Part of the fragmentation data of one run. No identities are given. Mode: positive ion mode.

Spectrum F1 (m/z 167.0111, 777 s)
peak_list = {56.9635: 14, 61.0248: 7, 67.9350: 5, 78.9977: 15, 79.0532: 9, 79.1147: 9, 84.9593: 100, 85.0675: 8, 85.9466: 6, 86.0171: 25, 86.9456: 17, 86.9624: 22, 88.9814: 21, 92.0501: 13, 96.9608: 17, 98.9842: 26, 109.0126: 6, 109.0264: 5, 116.9846: 10, 127.0382: 32, 128.0239: 16, 130.0086: 8, 130.0639: 4, 130.1584: 4, 133.0930: 10, 136.0443: 6, 149.0200: 14, 153.0689: 6}

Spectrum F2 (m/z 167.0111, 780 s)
peak_list = {57.0705: 57, 70.0354: 17, 80.9734: 8, 84.9336: 24, 84.9594: 100, 86.0196: 11, 86.9558: 13, 88.9818: 64, 98.9834: 38, 100.0262: 13, 108.0424: 1, 110.0601: 23, 112.0746: 17, 114.9731: 13, 123.0916: 4, 126.0891: 10, 127.0411: 65, 127.0783: 8, 128.0259: 13, 130.0087: 9, 130.1583: 19}

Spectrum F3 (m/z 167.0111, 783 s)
peak_list = {56.9634: 5, 83.0839: 2, 84.9596: 100, 87.9546: 8, 88.9792: 16, 92.0484: 14, 93.0583: 4, 96.9594: 3, 98.0609: 4, 98.9814: 3, 109.0260: 11, 111.0413: 4, 114.9693: 3, 120.0804: 4, 123.0801: 7, 126.9734: 2, 127.0171: 5, 127.0397: 18, 128.0259: 10, 128.0611: 5, 138.1409: 4, 141.0554: 5}

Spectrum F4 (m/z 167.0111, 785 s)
peak_list = {55.0519: 15, 57.0393: 7, 60.9861: 11, 66.0353: 3, 67.0537: 11, 78.9980: 3, 84.9595: 100, 85.1047: 6, 88.9811: 21, 88.9937: 5, 92.0497: 4, 93.0579: 11, 94.0611: 6, 95.0596: 22, 96.9593: 13, 97.0036: 4, 98.0978: 3, 98.9838: 10, 108.0422: 6, 109.9622: 4, 125.0861: 4, 127.0371: 23, 128.0259: 18, 130.0087: 4, 137.1314: 9}

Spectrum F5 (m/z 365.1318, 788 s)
peak_list = {59.0591: 25, 74.0964: 8, 120.0839: 14, 152.0735: 17, 166.0882: 15, 183.1142: 10, 217.9539: 15, 230.0794: 36, 233.0129: 13, 242.8897: 7, 243.0996: 12, 248.0291: 10, 264.0999: 35, 273.0060: 11, 275.0488: 8, 277.0302: 8, 277.1165: 11, 277.9227: 17, 279.1977: 7, 280.9273: 12, 282.1457: 29, 305.1657: 17, 321.1245: 7, 323.0429: 16, 330.2047: 8, 347.1618: 19, 348.2160: 10, 365.1372: 100}

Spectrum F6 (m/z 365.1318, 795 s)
peak_list = {85.0854: 10, 116.0700: 11, 125.1363: 5, 152.1035: 5, 178.0374: 6, 185.0422: 6, 196.0528: 15, 203.0509: 7, 204.0767: 7, 220.9905: 4, 225.0868: 9, 227.0854: 5, 231.1509: 11, 235.9729: 6, 239.1438: 6, 241.0645: 10, 243.0943: 7, 244.0978: 9, 250.1129: 10, 256.1902: 11, 267.7718: 5, 267.9011: 6, 268.1275: 4, 275.1347: 10, 279.1629: 9, 284.8932: 17, 295.1941: 16, 365.1358: 100}

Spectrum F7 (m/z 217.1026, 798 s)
peak_list = {55.0533: 27, 55.9327: 32, 57.0729: 3, 75.0254: 20, 83.0491: 18, 83.0836: 25, 96.9628: 15, 97.9627: 14, 121.0637: 72, 124.9663: 94, 126.0516: 28, 132.0901: 21, 145.0983: 23, 149.0696: 16, 149.1044: 44, 162.1335: 50, 170.0576: 15, 172.0740: 43, 173.1227: 21, 175.1163: 5, 179.0718: 25, 188.0875: 28, 202.0670: 7, 217.1040: 100}

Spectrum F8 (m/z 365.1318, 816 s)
peak_list = {60.9601: 10, 75.1032: 25, 98.9780: 17, 124.0945: 8, 134.0595: 13, 135.1148: 17, 148.0764: 12, 156.8864: 8, 165.1442: 11, 166.0578: 20, 203.0559: 19, 224.1209: 8, 243.0992: 46, 245.0874: 17, 257.0986: 11, 261.0583: 12, 263.0930: 27, 265.0800: 13, 284.9386: 10, 320.0902: 24, 323.3202: 17, 324.0603: 19, 327.8860: 18, 328.0062: 17, 328.1176: 14, 349.2075: 24, 351.2209: 16, 365.1363: 100}

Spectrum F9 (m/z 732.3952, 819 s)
peak_list = {98.0724: 1, 127.0967: 1, 237.1374: 1, 428.2668: 1, 472.2088: 1, 507.0292: 1, 507.3018: 1, 554.3418: 1, 582.3402: 1, 583.3350: 1, 598.3676: 2, 605.3365: 1, 626.3597: 4, 627.3686: 1, 628.3810: 1, 688.3712: 1, 704.4093: 1, 705.4095: 1, 714.3920: 1, 732.4037: 100}

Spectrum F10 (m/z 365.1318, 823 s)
peak_list = {59.0485: 4, 60.0539: 9, 85.0616: 7, 86.0972: 6, 105.0331: 3, 111.0462: 12, 118.0849: 4, 132.0424: 7, 155.0436: 11, 185.1308: 4, 187.0506: 7, 208.0562: 5, 211.1440: 4, 224.0438: 8, 227.8746: 10, 228.0976: 4, 233.9286: 8, 244.0980: 8, 252.1617: 4, 253.1067: 4, 264.0985: 6, 264.8546: 3, 281.0026: 2, 281.1040: 4, 298.9358: 3, 324.0973: 4, 349.1635: 4, 365.1366: 100}

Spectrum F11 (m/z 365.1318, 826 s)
peak_list = {57.0680: 19, 60.0432: 7, 74.0961: 10, 86.0574: 12, 98.0588: 6, 100.0714: 7, 120.0426: 11, 145.0257: 4, 194.0987: 8, 198.1454: 4, 211.1440: 14, 218.9965: 4, 222.0211: 14, 237.0477: 5, 243.0970: 6, 253.1122: 8, 256.1226: 6, 262.1388: 7, 263.0964: 21, 265.1812: 5, 281.1068: 14, 295.1468: 6, 309.1015: 17, 313.1152: 4, 320.1825: 6, 324.1161: 13, 327.1105: 22, 365.1348: 100}

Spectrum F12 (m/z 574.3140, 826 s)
peak_list = {89.0626: 1, 107.9668: 1, 145.1213: 2, 162.1284: 2, 164.1018: 3, 192.1118: 1, 215.1254: 3, 220.9391: 2, 242.1521: 1, 265.1360: 2, 274.1872: 1, 300.1382: 2, 318.2371: 1, 320.1089: 3, 331.1778: 1, 332.8491: 1, 335.1106: 2, 344.1181: 2, 357.2384: 2, 474.3012: 4, 475.2132: 3, 475.3106: 1, 478.2611: 1, 490.9610: 1, 503.2458: 1, 529.2803: 1, 574.3208: 100}

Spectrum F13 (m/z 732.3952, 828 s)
peak_list = {152.1164: 1, 185.0892: 1, 209.0398: 1, 210.1317: 1, 242.1105: 1, 345.2162: 1, 350.9877: 1, 360.1979: 1, 429.0924: 1, 440.2965: 1, 483.2680: 1, 510.7745: 1, 582.3336: 1, 598.3677: 2, 601.9401: 1, 626.3615: 5, 627.3652: 1, 660.3809: 1, 688.3774: 1, 694.3249: 1, 702.2830: 2, 704.4088: 1, 714.3990: 1, 715.3972: 1, 732.4049: 100}

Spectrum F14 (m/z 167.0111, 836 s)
peak_list = {60.0437: 6, 60.9870: 10, 65.0367: 10, 70.0295: 15, 72.0794: 16, 78.9980: 16, 81.0729: 10, 84.9596: 100, 85.1067: 3, 85.9464: 16, 86.0202: 7, 88.9807: 35, 93.0546: 28, 96.0425: 7, 107.0349: 5, 109.0325: 5, 119.0372: 9, 124.0809: 8, 127.0379: 17, 127.0967: 4, 128.0262: 21, 128.0420: 7, 128.1080: 8, 130.1201: 21}

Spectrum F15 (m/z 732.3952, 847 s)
peak_list = {112.0773: 1, 228.1482: 1, 264.1628: 1, 352.0697: 1, 372.1964: 1, 449.9225: 1, 501.1697: 2, 516.1931: 1, 553.1135: 1, 562.3626: 1, 583.3423: 2, 598.3611: 3, 614.3305: 1, 626.3610: 11, 627.3649: 2, 628.3782: 2, 629.3752: 1, 644.3453: 1, 647.1110: 1, 647.2341: 1, 671.3839: 1, 688.3823: 1, 700.1680: 1, 704.4165: 1, 717.4072: 3, 732.4039: 100}

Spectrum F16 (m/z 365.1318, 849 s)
peak_list = {52.9510: 40, 59.0642: 36, 84.0789: 35, 84.9593: 100, 90.9779: 29, 98.9849: 55, 111.0414: 95, 120.0428: 22, 140.0652: 37, 156.1354: 31, 163.0408: 21, 167.1133: 28, 198.1454: 20, 203.0805: 53, 209.1152: 81, 214.0598: 43, 233.1099: 24, 239.0263: 37, 240.1339: 34, 245.0147: 63, 249.0865: 24, 251.0970: 78, 275.0774: 24, 286.8943: 66, 321.1606: 37, 325.1125: 51, 327.2663: 24, 332.1180: 25}

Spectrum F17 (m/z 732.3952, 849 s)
peak_list = {127.1005: 2, 211.1440: 1, 239.1439: 1, 350.8903: 1, 372.1899: 1, 423.1679: 2, 472.9316: 1, 554.3337: 1, 570.2812: 1, 596.1694: 1, 626.3617: 4, 627.3644: 2, 628.3740: 1, 649.0206: 1, 654.6615: 2, 704.4014: 3, 704.7947: 1, 714.3986: 1, 717.1639: 1, 717.3951: 2, 721.7346: 2, 728.0515: 1, 732.4020: 100}

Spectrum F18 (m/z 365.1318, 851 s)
peak_list = {74.0951: 10, 81.0325: 5, 97.1023: 5, 107.9667: 11, 125.9846: 4, 131.1046: 4, 147.1145: 5, 163.0716: 8, 172.0737: 5, 181.1337: 9, 196.0735: 8, 203.0508: 10, 206.1523: 7, 208.1310: 6, 224.1309: 5, 240.9320: 4, 267.2451: 7, 272.1099: 8, 276.0643: 8, 287.1021: 7, 290.1721: 5, 300.1642: 14, 309.1091: 7, 321.0874: 5, 322.0344: 5, 323.1725: 8, 347.1652: 8, 365.1360: 100}

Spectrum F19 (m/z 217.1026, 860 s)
peak_list = {67.0561: 12, 71.0859: 6, 93.8972: 20, 96.9598: 100, 112.9764: 12, 114.9694: 48, 118.0849: 23, 120.0789: 19, 121.1026: 26, 123.0951: 9, 124.9668: 30, 130.0874: 8, 134.1159: 15, 149.1086: 44, 151.0604: 26, 163.0760: 18, 165.1262: 13, 171.1184: 13, 175.0757: 11, 177.0932: 26, 177.1667: 10, 195.0579: 15, 201.0706: 23, 203.0704: 37, 203.1420: 12, 205.1249: 19, 206.1261: 13, 217.1057: 85}

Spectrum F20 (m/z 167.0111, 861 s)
peak_list = {56.9638: 4, 65.0391: 9, 67.9338: 6, 84.9247: 5, 84.9594: 100, 84.9836: 1, 85.9465: 9, 88.9808: 11, 92.0471: 20, 93.0562: 9, 98.9832: 18, 113.9634: 7, 128.0259: 33, 129.1115: 5, 141.0692: 5, 148.0678: 6, 149.0823: 3, 150.0591: 3}

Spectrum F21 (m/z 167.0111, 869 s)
peak_list = {58.0642: 3, 59.0491: 4, 60.9572: 2, 60.9870: 3, 66.0326: 4, 67.0534: 5, 80.0509: 1, 84.0408: 4, 84.9593: 100, 85.0993: 5, 88.9819: 7, 92.0482: 16, 93.0611: 1, 96.0797: 6, 97.0068: 8, 98.0960: 5, 98.9822: 5, 109.0688: 9, 109.9583: 12, 125.0241: 7, 125.0975: 16, 127.0389: 5, 128.0252: 24, 128.0399: 10, 128.1074: 2, 130.0082: 5, 139.0381: 11}

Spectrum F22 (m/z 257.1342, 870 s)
peak_list = {56.0498: 5, 84.0789: 19, 93.0115: 10, 96.0437: 14, 96.0763: 6, 103.0528: 11, 105.0308: 9, 114.0523: 4, 138.0798: 13, 140.0685: 100, 168.1380: 8, 175.1160: 5, 199.1466: 12, 203.0951: 25, 205.0950: 6, 210.1307: 4, 212.0038: 14, 214.1193: 5, 214.1581: 9, 217.0818: 7, 217.9893: 10, 220.1073: 5, 230.1176: 15, 239.1718: 8, 245.1465: 9, 246.1009: 5, 246.1432: 7, 257.1349: 37}

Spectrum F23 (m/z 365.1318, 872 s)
peak_list = {58.0661: 13, 84.0789: 10, 85.0356: 12, 97.0409: 16, 120.0653: 6, 122.0581: 30, 127.0693: 8, 140.0692: 29, 154.0836: 10, 162.0931: 8, 163.1245: 7, 165.1266: 6, 208.0711: 6, 221.0109: 10, 230.0850: 11, 231.1768: 6, 238.1185: 10, 238.8872: 6, 239.0272: 7, 243.0942: 13, 246.1434: 11, 247.1205: 8, 259.1363: 8, 266.8880: 11, 280.0877: 6, 280.1918: 6, 285.0973: 7, 365.1343: 100}

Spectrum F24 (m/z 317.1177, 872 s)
peak_list = {57.0677: 2, 67.0534: 2, 102.1251: 2, 106.9991: 4, 113.0610: 3, 135.0784: 6, 140.0692: 3, 142.0315: 3, 142.1224: 4, 143.0303: 10, 144.1029: 2, 144.1403: 3, 148.1097: 4, 163.0583: 3, 180.0878: 100, 188.0683: 2, 198.0820: 4, 201.8865: 3, 214.9177: 3, 229.1084: 8, 233.1203: 3, 236.1490: 5, 246.1349: 63, 264.1452: 24, 272.1464: 3, 276.1733: 3, 303.2422: 2, 317.1216: 6}

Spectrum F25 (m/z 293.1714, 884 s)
peak_list = {57.0696: 100, 85.0994: 5, 111.0435: 26, 119.0841: 8, 121.0331: 5, 125.0241: 7, 125.0600: 5, 149.1300: 7, 153.0533: 31, 163.1106: 8, 177.0895: 8, 181.0499: 46, 182.1244: 5, 185.0480: 7, 191.1055: 24, 193.0855: 8, 195.1024: 19, 204.0670: 5, 209.1182: 32, 210.1207: 7, 219.1033: 12, 223.1238: 8, 224.1265: 5, 237.1129: 50, 245.0277: 6, 264.8935: 9, 267.1324: 5, 293.1745: 99}

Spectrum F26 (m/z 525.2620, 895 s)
peak_list = {84.0440: 7, 85.0261: 2, 220.9389: 2, 232.1345: 2, 239.0262: 4, 243.1446: 19, 244.1518: 2, 244.2923: 3, 255.8412: 3, 312.8603: 1, 340.1711: 2, 350.8947: 2, 351.9584: 2, 356.0566: 10, 366.1656: 1, 371.7889: 2, 383.8499: 4, 391.1921: 1, 406.0851: 2, 411.9224: 1, 419.1631: 1, 428.3217: 2, 433.9151: 9, 439.2596: 9, 483.1950: 2, 505.1396: 1, 510.1552: 2, 525.2680: 100}

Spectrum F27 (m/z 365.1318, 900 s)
peak_list = {82.0723: 5, 90.9785: 7, 94.0713: 6, 101.0616: 14, 111.0449: 5, 120.0437: 21, 121.0479: 24, 123.0419: 6, 132.0782: 9, 159.0969: 8, 183.0911: 4, 197.8487: 7, 209.0795: 6, 210.9077: 8, 223.0198: 6, 243.8988: 5, 269.8965: 7, 275.0775: 10, 277.0941: 16, 281.0688: 4, 282.0159: 8, 284.1300: 12, 287.0700: 6, 307.1284: 13, 318.1694: 11, 324.1402: 4, 350.1975: 5, 365.1358: 100}

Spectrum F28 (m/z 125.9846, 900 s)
peak_list = {53.0368: 21, 55.0528: 100, 57.0715: 49, 58.0274: 22, 59.0669: 100, 60.9870: 31, 67.0195: 13, 69.0696: 40, 70.0643: 79, 72.0788: 29, 81.0730: 9, 83.0614: 72, 84.9572: 27, 86.0620: 22, 88.1110: 18, 92.0481: 83, 93.0579: 33, 120.9760: 9, 122.9646: 31}

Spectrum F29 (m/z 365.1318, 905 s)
peak_list = {68.0229: 11, 95.0111: 16, 120.0427: 6, 121.0473: 17, 122.1043: 6, 138.0889: 6, 145.1007: 8, 176.1150: 4, 182.0796: 13, 187.0416: 16, 198.8862: 9, 203.2314: 5, 207.0953: 4, 207.1393: 7, 238.1401: 6, 243.0996: 9, 243.8984: 17, 266.0770: 5, 279.0915: 25, 295.0286: 4, 319.1940: 4, 320.1827: 6, 322.1031: 4, 325.9207: 11, 332.2690: 5, 336.2385: 5, 348.1647: 4, 365.1367: 100}

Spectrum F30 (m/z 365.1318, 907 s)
peak_list = {74.0951: 8, 82.9475: 4, 98.9848: 9, 99.9782: 10, 103.0951: 8, 107.9668: 8, 120.0455: 17, 122.0586: 7, 145.0965: 5, 160.1101: 10, 176.1057: 9, 179.1633: 8, 191.1241: 8, 202.8589: 6, 207.0752: 4, 221.0471: 6, 235.0667: 5, 243.1001: 35, 268.8911: 7, 279.0912: 23, 280.0936: 7, 284.0704: 6, 301.9086: 6, 324.3589: 15, 327.0975: 11, 348.1631: 9, 350.1008: 7, 365.1351: 100}

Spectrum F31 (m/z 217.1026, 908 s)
peak_list = {59.0483: 9, 62.9814: 21, 93.0712: 12, 93.9738: 8, 96.9601: 32, 109.0470: 12, 117.0628: 19, 121.0673: 21, 121.1015: 15, 124.9665: 36, 130.0082: 36, 132.0783: 23, 133.1054: 8, 135.0465: 10, 135.9275: 16, 137.9899: 13, 148.0764: 13, 149.1086: 18, 160.0765: 8, 164.1306: 19, 175.1146: 9, 176.0579: 23, 177.0887: 11, 185.0627: 60, 201.0903: 11, 202.1112: 13, 205.1202: 19, 217.1064: 100}

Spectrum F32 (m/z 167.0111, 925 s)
peak_list = {58.0643: 3, 65.0377: 5, 66.0327: 7, 67.0535: 6, 73.0697: 3, 78.9962: 13, 81.0670: 3, 83.0078: 4, 84.9592: 37, 85.0229: 6, 85.0962: 2, 88.9817: 21, 92.0497: 32, 98.9844: 25, 108.9621: 8, 110.9630: 2, 112.9435: 6, 127.0396: 23, 128.0269: 100, 128.0493: 2, 142.0769: 4}

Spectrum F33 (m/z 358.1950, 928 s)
peak_list = {80.9485: 5, 81.0698: 3, 84.9593: 2, 93.0312: 2, 95.0492: 3, 102.0903: 8, 105.0326: 27, 111.0450: 3, 117.0131: 4, 146.0640: 5, 151.0736: 37, 158.9749: 2, 163.0763: 41, 172.1328: 5, 179.1463: 3, 196.9017: 2, 223.1304: 100, 224.1341: 12, 234.8866: 5, 242.1522: 3, 278.1821: 3, 286.1410: 75, 287.1411: 7, 287.2487: 2, 288.1399: 6, 314.1313: 3, 317.2101: 3, 317.9291: 4}

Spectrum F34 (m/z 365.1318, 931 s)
peak_list = {60.0461: 20, 67.0535: 8, 70.0646: 4, 74.0576: 7, 112.1112: 11, 113.0575: 5, 126.0535: 5, 136.0387: 84, 143.1048: 8, 155.1153: 8, 183.0819: 4, 209.0901: 43, 215.1780: 9, 220.1284: 4, 227.1101: 3, 236.8562: 5, 237.0848: 15, 238.0921: 4, 239.0221: 9, 243.0999: 12, 262.7101: 3, 279.0904: 11, 282.1491: 12, 287.1960: 6, 292.1201: 8, 309.0851: 6, 326.1357: 5, 365.1357: 100}

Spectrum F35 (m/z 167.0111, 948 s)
peak_list = {55.0516: 6, 80.0491: 16, 83.0866: 11, 84.0453: 10, 84.9590: 79, 85.9604: 6, 86.9568: 6, 88.9527: 16, 88.9808: 27, 92.0477: 100, 93.0564: 45, 98.9931: 5, 120.9038: 23, 126.0545: 25, 126.9693: 5, 128.0263: 98, 130.0207: 14, 141.0609: 10}

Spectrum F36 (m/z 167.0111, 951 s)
peak_list = {55.9322: 9, 56.9638: 17, 65.0393: 4, 84.9592: 39, 85.0611: 8, 88.9816: 6, 92.0503: 24, 93.0566: 9, 97.0076: 6, 97.9682: 3, 98.9838: 30, 107.0885: 3, 123.0945: 29, 126.0893: 9, 126.9681: 5, 127.0373: 12, 128.0260: 100, 129.0290: 10, 130.0178: 19, 135.0623: 5, 144.0782: 25, 144.1106: 2}

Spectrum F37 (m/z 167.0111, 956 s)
peak_list = {55.0182: 6, 60.9859: 14, 65.0379: 3, 66.0188: 10, 67.9347: 7, 84.9594: 60, 85.9449: 5, 88.9527: 9, 88.9820: 14, 89.0603: 6, 92.0504: 17, 93.0576: 25, 97.0717: 2, 98.9826: 22, 100.0746: 5, 101.1078: 5, 109.0620: 9, 111.1506: 4, 127.0381: 14, 128.0260: 100, 130.1648: 3, 152.0692: 6, 155.0635: 3}

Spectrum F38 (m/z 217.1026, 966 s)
peak_list = {73.0259: 5, 86.9750: 8, 94.9552: 17, 96.0798: 14, 96.9602: 39, 105.0342: 4, 106.9919: 4, 107.0881: 3, 108.9464: 8, 114.9700: 8, 125.0975: 6, 131.0472: 7, 132.0781: 8, 135.0784: 12, 136.0889: 11, 137.0622: 7, 137.9861: 5, 146.0605: 28, 149.0960: 6, 161.0961: 7, 163.0672: 4, 165.0908: 6, 169.0206: 7, 178.1211: 17, 189.0746: 13, 204.9271: 6, 205.1235: 20, 217.1048: 100}

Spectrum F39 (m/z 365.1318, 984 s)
peak_list = {74.0984: 5, 82.0263: 5, 83.0861: 15, 100.0746: 6, 100.1107: 15, 113.0537: 4, 140.0529: 5, 163.0749: 14, 194.9567: 19, 231.1395: 17, 239.0274: 6, 245.0655: 7, 256.0795: 6, 269.2305: 4, 286.9382: 10, 296.1574: 4, 311.1584: 7, 319.1133: 7, 322.1586: 5, 324.1985: 24, 324.3214: 6, 325.1499: 9, 326.1537: 11, 349.1248: 9, 349.1700: 4, 349.2023: 5, 358.1822: 13, 365.1347: 100}

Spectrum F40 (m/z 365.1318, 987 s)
peak_list = {69.0725: 9, 71.0865: 7, 99.1174: 11, 101.0599: 22, 152.1461: 9, 185.1160: 4, 185.9743: 2, 195.0339: 6, 203.1400: 3, 228.1425: 4, 234.1504: 3, 239.0373: 14, 243.0945: 10, 253.1086: 6, 265.2317: 7, 266.8841: 18, 285.9028: 5, 294.1796: 6, 295.1228: 6, 303.2027: 3, 319.1201: 18, 319.1460: 2, 321.0924: 2, 322.2109: 6, 324.1907: 6, 324.3255: 6, 326.9715: 2, 365.1363: 100}

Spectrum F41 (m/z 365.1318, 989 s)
peak_list = {71.0837: 5, 81.0325: 14, 84.9591: 8, 101.1153: 5, 102.0902: 9, 120.0437: 17, 171.1055: 5, 215.0699: 8, 215.1050: 7, 233.1162: 8, 236.9040: 11, 246.1257: 5, 249.1034: 9, 266.8837: 8, 267.9012: 17, 268.9999: 4, 282.8948: 5, 284.0238: 6, 309.1761: 8, 319.1874: 13, 324.1534: 8, 325.1983: 10, 325.2505: 7, 325.4055: 3, 349.1385: 4, 350.0748: 12, 361.0116: 4, 365.1367: 100}

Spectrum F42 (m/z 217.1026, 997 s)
peak_list = {56.9629: 40, 70.9817: 45, 70.9903: 14, 85.0262: 9, 92.9512: 16, 94.9654: 48, 95.0626: 14, 96.9616: 100, 97.9626: 11, 107.0884: 42, 109.0650: 58, 111.0085: 18, 120.0577: 24, 124.9662: 28, 126.1243: 18, 130.0079: 54, 131.0829: 43, 134.0979: 11, 135.9275: 45, 136.0847: 14, 137.0950: 39, 148.0985: 19, 164.1195: 36, 171.0642: 5, 174.0970: 17, 178.0916: 13, 200.1111: 22, 205.1249: 84}

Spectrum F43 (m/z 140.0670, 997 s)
peak_list = {53.0366: 2, 55.0534: 5, 56.9643: 100, 60.9860: 21, 61.0064: 14, 69.0696: 4, 70.0127: 20, 70.0671: 3, 79.0172: 15, 80.9729: 32, 88.0220: 14, 91.0282: 10, 96.0771: 41, 98.0584: 5, 98.0927: 2, 98.9842: 59, 99.0402: 3, 99.9397: 3, 100.1122: 21, 100.9868: 3, 102.0134: 16, 102.1252: 3, 128.0239: 3, 140.0692: 3}

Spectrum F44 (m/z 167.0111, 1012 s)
peak_list = {65.0395: 6, 80.9729: 3, 84.9593: 54, 86.9504: 9, 88.9525: 3, 92.0487: 38, 93.0577: 32, 96.0356: 3, 98.9847: 3, 108.0816: 4, 110.0852: 3, 123.0877: 7, 124.0380: 4, 126.0543: 4, 126.0815: 6, 127.0537: 13, 128.0264: 100, 129.0293: 15, 130.0217: 12, 138.0229: 5, 141.0691: 10}

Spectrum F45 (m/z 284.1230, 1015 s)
peak_list = {56.9657: 3, 59.0484: 3, 62.9817: 4, 74.0218: 4, 120.0452: 2, 121.0642: 6, 125.0592: 2, 150.0569: 2, 151.0736: 9, 157.1023: 7, 176.1469: 4, 177.1116: 7, 181.0533: 2, 190.9472: 2, 204.1362: 11, 205.9381: 3, 208.0961: 4, 215.1395: 4, 226.9282: 2, 229.9399: 2, 240.2301: 5, 241.1958: 4, 241.2715: 5, 244.1085: 3, 245.1141: 4, 268.1036: 2, 270.1858: 2, 284.1266: 100}

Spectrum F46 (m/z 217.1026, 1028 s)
peak_list = {72.9876: 2, 85.0293: 9, 91.0548: 5, 93.0713: 3, 94.9650: 4, 105.0706: 5, 114.9731: 2, 119.0863: 6, 122.9705: 3, 124.9666: 10, 133.0992: 4, 135.0818: 2, 137.0948: 4, 144.0865: 3, 147.0811: 6, 161.0969: 4, 161.1316: 11, 175.1474: 11, 176.1471: 3, 177.0901: 5, 187.1121: 2, 188.1207: 5, 202.0867: 9, 203.1041: 4, 203.1431: 100, 204.1477: 8, 205.1227: 8, 217.1053: 49}

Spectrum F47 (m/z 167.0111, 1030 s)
peak_list = {55.0536: 4, 57.0690: 6, 59.0501: 5, 65.0369: 7, 84.9593: 18, 86.0171: 3, 86.0980: 5, 88.9811: 4, 92.0498: 68, 93.0570: 9, 122.0239: 4, 123.0536: 4, 127.0384: 7, 128.0266: 100, 128.1056: 4, 129.0293: 12, 130.0224: 14, 134.0601: 4, 163.9783: 3}

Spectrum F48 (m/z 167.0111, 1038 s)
peak_list = {55.0542: 2, 60.9849: 5, 65.0373: 8, 68.9348: 2, 69.0706: 3, 83.0489: 2, 84.0416: 2, 84.9595: 26, 85.1012: 2, 86.0200: 3, 92.0505: 29, 93.0577: 8, 96.0833: 2, 97.0855: 2, 98.0600: 5, 98.9834: 9, 127.0387: 4, 128.0260: 100, 129.0295: 4, 130.0247: 10}

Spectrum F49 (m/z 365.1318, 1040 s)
peak_list = {59.0589: 7, 60.0432: 10, 84.9593: 17, 105.0344: 19, 111.0426: 18, 121.0636: 15, 123.1146: 8, 128.0289: 4, 138.0898: 9, 156.0643: 6, 172.1340: 55, 173.0254: 4, 196.0394: 12, 197.1542: 6, 227.8732: 4, 234.1139: 17, 240.1983: 22, 240.9489: 18, 243.1006: 100, 243.1673: 8, 250.1842: 48, 282.1339: 11, 295.2480: 17, 322.1346: 13, 322.1902: 25, 325.1439: 9, 327.1350: 39, 352.1825: 6}

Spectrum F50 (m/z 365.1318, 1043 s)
peak_list = {61.0274: 17, 71.0840: 13, 82.9462: 7, 87.0428: 11, 97.0994: 14, 138.1286: 6, 149.0954: 8, 174.0607: 9, 189.0414: 16, 206.1519: 11, 211.9987: 22, 233.1158: 100, 243.0997: 8, 255.0725: 26, 279.0243: 6, 280.9217: 10, 284.9622: 19, 285.0786: 19, 285.9085: 14, 299.0996: 28, 312.1208: 15, 319.2118: 7, 325.1443: 9, 327.1297: 80, 333.1392: 9, 337.1575: 11, 349.1182: 12, 365.1359: 90}

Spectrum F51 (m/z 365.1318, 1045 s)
peak_list = {59.0457: 7, 90.9723: 3, 99.1156: 3, 101.0591: 3, 101.1154: 7, 135.0788: 4, 153.0386: 5, 162.0536: 5, 184.9904: 5, 185.0424: 4, 215.1055: 4, 216.1483: 3, 233.1161: 100, 234.1191: 4, 247.1452: 4, 254.0673: 10, 255.0750: 13, 279.1519: 3, 284.0589: 6, 285.1436: 7, 299.0985: 9, 309.0790: 3, 311.0999: 3, 327.1308: 42, 328.1302: 5, 347.1687: 6, 352.3354: 6, 365.1355: 44}

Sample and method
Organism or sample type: Streptomyces sp.
Study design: An endophytic Streptomyces strain from Citrus was cultured in two media and analysed by LC-MS for molecular networking. Culture broth (Meio) and mycelium (Micelio) extracts, some with XAD resin, were compared.
Material: culture broth
Strain: CBMAI 2043
Medium: GYM
Study: Endophytic Streptomyces sp. CBMAI 2043
